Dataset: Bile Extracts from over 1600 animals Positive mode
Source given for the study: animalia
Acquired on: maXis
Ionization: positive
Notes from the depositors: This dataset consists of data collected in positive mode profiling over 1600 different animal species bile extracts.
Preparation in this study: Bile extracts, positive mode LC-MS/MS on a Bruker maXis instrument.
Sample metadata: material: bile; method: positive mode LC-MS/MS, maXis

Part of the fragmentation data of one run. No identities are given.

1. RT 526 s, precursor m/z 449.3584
Dominant (above 60% of base peak): [149.027]
Major (25-60%): [447.299, 447.341, 447.376]
Minor (5-25%): [107.084, 109.106, 148.041, 149.138, 163.070, 167.139, 173.129, 182.079, 190.056, 219.144, 250.252, 303.225, 434.413, 446.382, 446.460, 446.510]

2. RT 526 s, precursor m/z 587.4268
Dominant (above 60% of base peak): [587.427]
Minor (5-25%): [585.400, 585.450]
Trace (below 5%): [178.093, 251.160, 256.242, 294.212, 295.187, 306.193, 319.191, 323.216, 331.180, 337.238, 359.204, 363.250, 382.273, 407.281, 449.357, 475.307, 476.296, 521.311, 521.377, 533.305, 584.453, 584.533, 584.573, 585.292, 585.606]

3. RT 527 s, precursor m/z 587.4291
Dominant (above 60% of base peak): [587.427]
Minor (5-25%): [585.410, 585.459]
Trace (below 5%): [139.112, 261.209, 277.146, 287.163, 294.069, 295.186, 307.215, 323.233, 333.194, 345.223, 347.226, 382.189, 384.309, 431.340, 521.379, 527.396, 533.324, 547.336, 584.283, 584.405, 584.455, 584.600, 585.297, 585.567, 585.600]

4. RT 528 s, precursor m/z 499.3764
Dominant (above 60% of base peak): [499.378]
Minor (5-25%): [120.967, 122.109, 158.968, 178.082, 184.894, 233.097, 249.134, 277.136, 302.142, 345.214, 431.399, 455.332, 455.367, 456.354, 457.329, 457.358, 458.331, 459.361, 496.354, 496.499, 497.295, 497.368]
Trace (below 5%): [158.025, 452.312, 459.324, 461.343, 470.283]

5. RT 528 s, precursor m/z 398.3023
Dominant (above 60% of base peak): [370.273, 398.302]
Minor (5-25%): [371.277]
Trace (below 5%): [188.071]

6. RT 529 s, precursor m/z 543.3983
Dominant (above 60% of base peak): [543.398]
Minor (5-25%): [541.369, 541.438]
Trace (below 5%): [126.020, 137.098, 157.075, 171.081, 186.230, 250.218, 250.251, 263.129, 286.174, 287.186, 289.134, 311.298, 319.224, 333.236, 431.262, 432.258, 446.375, 501.288, 503.308, 521.327, 540.375, 540.412, 540.560, 541.294, 541.526]

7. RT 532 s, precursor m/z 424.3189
Dominant (above 60% of base peak): [396.286, 424.317]
Minor (5-25%): [203.131, 228.110, 397.293, 398.301]
Trace (below 5%): [121.097, 139.111, 186.059, 187.062, 188.071, 200.070, 203.105, 396.197]

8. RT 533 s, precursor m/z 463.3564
Dominant (above 60% of base peak): [463.351]
Minor (5-25%): [461.343]
Trace (below 5%): [109.102, 139.125, 151.126, 158.970, 178.083, 196.097, 270.141, 301.069, 317.237, 405.203, 406.271, 422.247, 460.399, 461.261]

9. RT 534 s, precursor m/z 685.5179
Dominant (above 60% of base peak): [685.521]
Minor (5-25%): [184.072, 682.460, 683.377, 683.410, 683.474, 683.519]
Trace (below 5%): [97.067, 119.087, 124.086, 149.125, 163.151, 255.168, 293.162, 319.232, 327.261, 365.268, 391.246, 400.251, 429.258, 547.402, 613.301, 619.490, 629.467, 647.434, 682.559, 682.649, 683.656]

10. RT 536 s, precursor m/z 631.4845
Dominant (above 60% of base peak): [629.469, 631.481]
Major (25-60%): [349.231]
Minor (5-25%): [209.122, 277.134, 319.228, 323.217, 323.273, 333.237, 337.183, 337.238, 338.240, 347.189, 350.231, 375.248, 429.331, 597.425, 628.370, 628.418, 628.472, 629.583]
Trace (below 5%): [273.139, 291.206, 318.202, 331.225, 335.277, 346.212, 628.617]

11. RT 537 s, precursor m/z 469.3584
Dominant (above 60% of base peak): [469.362]
Minor (5-25%): [467.356]
Trace (below 5%): [121.103, 162.132, 203.069, 226.221, 232.038, 253.204, 329.176, 343.178, 428.349, 466.308, 466.344, 467.305, 467.407]

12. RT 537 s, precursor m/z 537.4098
Dominant (above 60% of base peak): [537.409]
Minor (5-25%): [469.355, 495.374, 496.359, 534.431, 535.325, 535.409]
Trace (below 5%): [145.106, 183.075, 200.945, 226.960, 239.117, 256.261, 282.239, 284.333, 289.213, 302.169, 305.206, 311.291, 334.218, 335.257, 471.361, 494.360, 497.382, 534.369, 534.494, 535.504, 535.569]

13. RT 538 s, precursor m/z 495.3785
Dominant (above 60% of base peak): [495.377]
Minor (5-25%): [493.299, 493.352, 493.390]
Trace (below 5%): [123.111, 148.108, 149.025, 158.958, 226.955, 229.197, 254.246, 269.179, 270.320, 275.151, 329.188, 336.801, 381.253, 448.403, 455.318, 455.359, 456.335, 457.338, 492.393, 493.198]

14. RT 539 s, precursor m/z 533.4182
Dominant (above 60% of base peak): [333.237, 533.410]
Major (25-60%): [531.392]
Minor (5-25%): [275.155, 334.243, 335.228, 495.375, 530.398, 530.450, 531.302, 531.437]
Trace (below 5%): [178.087, 183.061, 197.175, 239.127, 256.261, 257.266, 312.180, 328.204, 330.203, 446.333, 496.390, 499.373, 516.444, 530.562]

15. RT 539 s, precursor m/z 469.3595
Dominant (above 60% of base peak): [469.366]
Minor (5-25%): [135.112, 139.080, 149.139, 159.130, 161.108, 178.090, 193.163, 199.072, 449.336, 466.374, 467.343, 467.386]
Trace (below 5%): [189.066, 242.286, 422.283]

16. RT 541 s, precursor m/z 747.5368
Dominant (above 60% of base peak): [747.532]
Major (25-60%): [745.523]
Minor (5-25%): [256.267, 301.142, 469.324, 470.338, 743.557, 744.558]
Trace (below 5%): [96.089, 149.138, 184.889, 189.016, 225.110, 226.955, 245.142, 302.139, 319.233, 341.196, 399.320, 461.315, 463.344, 589.427, 639.451, 676.421, 681.525, 707.458, 744.308, 745.411]

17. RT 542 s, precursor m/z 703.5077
Dominant (above 60% of base peak): [703.506]
Minor (5-25%): [256.260, 701.522]
Trace (below 5%): [177.155, 226.954, 246.240, 333.228, 341.197, 365.201, 391.256, 419.231, 425.405, 449.355, 450.237, 502.268, 629.466, 631.470, 633.494, 665.457, 666.418, 668.415, 669.565, 670.420, 700.395, 700.459, 700.557, 701.345, 701.457]

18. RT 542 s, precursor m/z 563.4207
Dominant (above 60% of base peak): [563.425]
Major (25-60%): [561.433]
Minor (5-25%): [142.940, 178.079, 181.080, 217.151, 226.955, 253.139, 256.256, 267.166, 267.278, 295.224, 305.173, 311.203, 319.217, 324.200, 333.243, 334.244, 358.156, 524.407, 529.423, 560.441, 560.501, 560.537]
Trace (below 5%): [145.102, 257.089, 309.186, 561.297]

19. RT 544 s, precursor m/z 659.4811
Dominant (above 60% of base peak): [659.486]
Minor (5-25%): [657.468]
Trace (below 5%): [211.178, 226.961, 230.083, 245.077, 246.078, 293.209, 299.123, 319.192, 319.223, 335.260, 341.170, 351.255, 363.195, 365.236, 366.232, 377.228, 377.276, 407.232, 504.379, 525.393, 625.346, 625.387, 656.447, 656.495, 656.606, 657.632]

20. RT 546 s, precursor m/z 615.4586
Dominant (above 60% of base peak): [615.458]
Trace (below 5%): [277.138, 319.193, 323.177, 323.218, 335.198, 343.190, 351.252, 357.203, 359.216, 361.220, 363.248, 375.254, 412.323, 413.319, 503.293, 503.334, 549.420, 612.449, 612.491, 613.334, 613.375, 613.426, 613.474, 613.640]

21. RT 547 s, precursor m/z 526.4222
Dominant (above 60% of base peak): [526.421]
Minor (5-25%): [523.596]
Trace (below 5%): [95.091, 124.049, 135.123, 174.098, 242.197, 250.251, 277.133, 300.183, 301.222, 302.150, 390.304, 480.331, 480.368, 481.350, 483.369, 484.330, 485.338, 487.323, 501.378, 523.294, 523.362, 523.419, 523.467, 524.397, 524.510, 524.598]

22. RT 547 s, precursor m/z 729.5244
Dominant (above 60% of base peak): [729.528]
Minor (5-25%): [726.573, 727.443, 727.505, 727.577]
Trace (below 5%): [97.063, 264.272, 282.265, 301.149, 305.214, 341.171, 385.310, 386.309, 413.265, 449.368, 459.305, 473.292, 475.276, 526.263, 599.444, 605.486, 661.504, 662.480, 686.424, 725.568, 726.413, 726.451, 726.500]

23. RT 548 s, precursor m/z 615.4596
Dominant (above 60% of base peak): [615.459]
Minor (5-25%): [323.206, 613.436, 613.480]
Trace (below 5%): [179.163, 197.070, 303.179, 304.214, 319.191, 319.222, 321.219, 333.180, 333.245, 343.222, 345.243, 349.237, 351.241, 359.218, 361.248, 363.236, 375.234, 387.246, 412.324, 413.328, 503.325, 557.442, 612.480, 612.535]

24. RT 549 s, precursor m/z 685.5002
Dominant (above 60% of base peak): [685.498]
Minor (5-25%): [683.492]
Trace (below 5%): [213.169, 225.118, 256.235, 256.265, 291.176, 301.137, 301.206, 303.146, 319.227, 347.260, 351.303, 403.211, 431.245, 480.280, 485.354, 513.391, 532.333, 547.414, 617.473, 619.490, 649.485, 682.425, 682.481, 682.585, 683.370, 683.659]

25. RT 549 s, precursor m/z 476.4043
Dominant (above 60% of base peak): [476.407]
Minor (5-25%): [473.403]
Trace (below 5%): [142.941, 196.089, 207.095, 219.172, 302.188, 414.355, 473.359, 474.421]

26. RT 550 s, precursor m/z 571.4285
Dominant (above 60% of base peak): [571.430]
Minor (5-25%): [569.412]
Trace (below 5%): [142.943, 164.921, 221.109, 256.266, 262.157, 291.191, 293.210, 307.231, 315.195, 317.206, 318.217, 319.226, 331.225, 333.239, 346.254, 347.256, 370.237, 459.301, 531.344, 552.531, 568.393, 568.476, 568.586, 569.308, 569.457, 569.580]

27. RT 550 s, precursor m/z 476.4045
Dominant (above 60% of base peak): [476.402]
Trace (below 5%): [109.096, 111.122, 135.005, 145.106, 205.116, 237.103, 257.085, 275.182, 322.171, 435.368, 436.279, 473.330, 473.388, 473.429, 473.488, 474.327, 474.399, 474.517]

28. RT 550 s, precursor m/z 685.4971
Dominant (above 60% of base peak): [683.483, 685.499]
Minor (5-25%): [683.308]

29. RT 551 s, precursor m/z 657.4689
Dominant (above 60% of base peak): [657.472]
Major (25-60%): [655.496]
Minor (5-25%): [317.207, 319.219, 341.171, 654.475]
Trace (below 5%): [95.089, 207.103, 253.177, 256.265, 333.239, 347.214, 347.238, 361.273, 363.222, 363.256, 373.209, 373.235, 375.219, 599.460, 619.515, 620.481, 654.348, 654.398, 654.525, 655.287, 655.609, 655.659]

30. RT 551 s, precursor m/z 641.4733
Dominant (above 60% of base peak): [641.473]
Minor (5-25%): [639.447]
Trace (below 5%): [164.925, 207.136, 245.083, 277.136, 319.221, 333.253, 347.218, 347.257, 351.252, 358.241, 359.216, 359.249, 363.196, 363.251, 373.194, 375.256, 383.329, 385.237, 387.246, 529.345, 530.380, 576.485, 603.418, 603.471, 638.456, 639.228]

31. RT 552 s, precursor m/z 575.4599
Dominant (above 60% of base peak): [573.443, 575.460]
Major (25-60%): [319.221]
Minor (5-25%): [142.938, 164.925, 256.266, 295.221, 305.214, 317.200, 320.231, 333.235, 345.240, 347.242, 370.234, 572.440, 573.316, 573.607]
Trace (below 5%): [194.120, 279.180, 282.186, 307.228, 319.146, 320.195, 321.195, 323.193, 325.211, 345.203, 517.385]

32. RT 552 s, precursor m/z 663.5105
Dominant (above 60% of base peak): [663.514]
Major (25-60%): [661.499]
Minor (5-25%): [351.251, 352.257, 407.276, 660.446, 660.490]
Trace (below 5%): [164.924, 207.160, 225.106, 277.148, 333.236, 335.237, 335.269, 337.235, 341.201, 343.208, 408.261, 425.296, 457.286, 521.400, 557.376, 625.470, 627.466, 631.390, 631.481, 659.525, 660.402]

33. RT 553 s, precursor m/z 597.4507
Dominant (above 60% of base peak): [597.445]
Minor (5-25%): [319.216, 595.372, 595.436]
Trace (below 5%): [142.945, 212.238, 226.958, 291.123, 291.194, 292.191, 305.211, 317.205, 331.223, 337.236, 341.206, 343.200, 343.221, 344.229, 345.185, 345.223, 485.329, 486.325, 557.435, 558.386, 559.452, 561.441, 594.404, 594.455]

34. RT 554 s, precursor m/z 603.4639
Dominant (above 60% of base peak): [601.480, 603.456]
Minor (5-25%): [209.113, 319.194, 319.228, 321.240, 323.181, 323.200, 344.255, 345.228, 346.254, 347.220, 349.239, 377.261, 585.465, 600.373, 600.442, 600.483, 601.599]
Trace (below 5%): [209.081, 277.139, 291.146, 293.218, 320.224, 322.238, 535.418, 542.387, 545.438]

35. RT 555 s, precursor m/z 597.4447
Dominant (above 60% of base peak): [597.448]
Minor (5-25%): [319.226, 595.429]
Trace (below 5%): [226.958, 237.201, 277.180, 291.163, 291.193, 291.242, 305.216, 315.142, 319.186, 321.233, 341.201, 342.207, 343.189, 343.218, 344.225, 344.273, 345.240, 485.304, 524.417, 527.376, 540.450, 594.391, 594.470, 595.309, 595.376]

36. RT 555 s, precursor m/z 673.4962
Dominant (above 60% of base peak): [673.497]
Minor (5-25%): [671.486]
Trace (below 5%): [131.084, 184.075, 256.258, 270.249, 278.217, 291.157, 389.220, 390.247, 391.235, 393.238, 571.426, 603.294, 605.472, 629.319, 629.392, 630.372, 633.494, 634.455, 635.509, 639.427, 639.496, 670.477, 670.540, 670.656, 671.387, 671.651]

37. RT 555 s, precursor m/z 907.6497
Dominant (above 60% of base peak): [907.648]
Minor (5-25%): [226.952, 904.639, 904.680, 905.665]
Trace (below 5%): [178.079, 256.271, 257.267, 278.189, 309.270, 331.242, 398.301, 426.327, 427.345, 461.391, 462.392, 464.362, 485.382, 507.292, 508.306, 516.340, 587.449, 632.477, 700.423, 839.530, 903.674, 904.742, 905.569]

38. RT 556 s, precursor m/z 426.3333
Dominant (above 60% of base peak): [398.302, 426.334]
Minor (5-25%): [399.305]
Trace (below 5%): [188.069, 400.312]

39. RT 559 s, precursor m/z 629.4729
Dominant (above 60% of base peak): [629.470]
Minor (5-25%): [319.213, 626.482, 627.413, 627.469]
Trace (below 5%): [191.100, 209.120, 277.139, 317.180, 321.239, 333.229, 337.219, 343.201, 346.219, 346.260, 347.217, 349.207, 349.238, 373.211, 375.244, 377.271, 426.320, 499.412, 517.361, 559.378, 561.440, 626.412, 626.628]

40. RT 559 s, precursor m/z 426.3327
Dominant (above 60% of base peak): [398.302, 426.332]
Major (25-60%): [399.302]
Minor (5-25%): [188.077]
Trace (below 5%): [187.054, 365.186, 399.226, 400.320]

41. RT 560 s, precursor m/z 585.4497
Dominant (above 60% of base peak): [585.446]
Minor (5-25%): [293.209, 321.240, 331.220, 333.230, 583.402, 583.470]
Trace (below 5%): [144.071, 163.118, 256.255, 277.141, 303.145, 305.208, 306.200, 315.179, 319.216, 328.249, 331.140, 332.229, 334.234, 359.288, 365.239, 383.302, 384.255, 473.318, 582.385, 582.428, 583.605]

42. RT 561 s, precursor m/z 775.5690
Dominant (above 60% of base peak): [775.568]
Trace (below 5%): [427.288, 491.293, 697.556, 709.523, 772.537, 773.439, 773.539]

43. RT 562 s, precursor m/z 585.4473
Dominant (above 60% of base peak): [585.447]
Major (25-60%): [333.237]
Minor (5-25%): [293.207, 305.216, 319.225, 331.223, 582.420, 583.367, 583.418, 583.473]
Trace (below 5%): [256.266, 259.168, 291.181, 321.244, 327.233, 329.204, 332.227, 334.244, 339.325, 345.239, 365.275, 383.328, 384.250, 384.278, 545.385, 582.335, 582.515, 582.602]

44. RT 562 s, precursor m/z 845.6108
Dominant (above 60% of base peak): [845.611]
Minor (5-25%): [843.611]
Trace (below 5%): [111.086, 158.973, 159.139, 256.258, 257.270, 364.680, 413.341, 427.264, 463.373, 479.306, 560.289, 632.390, 644.455, 681.501, 706.477, 708.220, 709.512, 711.479, 711.566, 775.563, 787.491, 842.519, 842.592, 842.669, 843.484, 843.538]

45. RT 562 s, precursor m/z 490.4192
Dominant (above 60% of base peak): [490.415]
Minor (5-25%): [226.898, 290.184, 460.379, 487.402, 487.497, 488.368, 488.416]
Trace (below 5%): [122.048, 178.081, 275.237, 330.231, 487.351, 488.498]

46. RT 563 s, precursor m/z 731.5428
Dominant (above 60% of base peak): [731.543]
Trace (below 5%): [728.506, 728.546, 729.500, 729.562]

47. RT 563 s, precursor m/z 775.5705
Dominant (above 60% of base peak): [775.570]
Minor (5-25%): [773.511, 773.550]
Trace (below 5%): [149.134, 158.963, 226.954, 256.258, 271.179, 301.079, 317.209, 379.225, 423.176, 427.254, 491.298, 496.357, 501.297, 574.307, 589.461, 697.501, 709.527, 711.554, 754.614, 771.465, 771.574, 771.634, 772.577, 773.388, 773.686]

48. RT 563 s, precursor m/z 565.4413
Dominant (above 60% of base peak): [565.447]
Major (25-60%): [563.459]
Minor (5-25%): [158.968, 305.205, 333.237, 334.241, 501.420, 562.383, 562.446, 563.331]
Trace (below 5%): [132.079, 142.945, 149.140, 167.135, 225.116, 264.266, 265.162, 288.195, 306.208, 307.224, 321.261, 330.202, 335.263, 499.365, 562.509, 562.555, 563.248, 563.555]

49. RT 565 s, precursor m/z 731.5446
Dominant (above 60% of base peak): [731.544]
Trace (below 5%): [439.319, 449.308, 451.266, 467.294, 477.305, 479.339, 561.446, 595.433, 597.412, 661.498, 663.498, 717.598, 728.459, 728.534, 729.405, 729.535]

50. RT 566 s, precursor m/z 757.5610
Dominant (above 60% of base peak): [757.560]
Trace (below 5%): [158.971, 166.065, 184.082, 256.255, 273.176, 301.145, 331.212, 445.287, 474.279, 482.384, 486.247, 489.393, 505.326, 615.496, 625.452, 687.481, 717.551, 753.562, 754.393, 754.477, 754.521, 754.581, 754.654, 755.484, 755.553, 755.609, 755.655]

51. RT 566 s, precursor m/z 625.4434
Dominant (above 60% of base peak): [257.100]
Major (25-60%): [625.441]
Minor (5-25%): [258.104, 264.266, 622.025, 623.023]
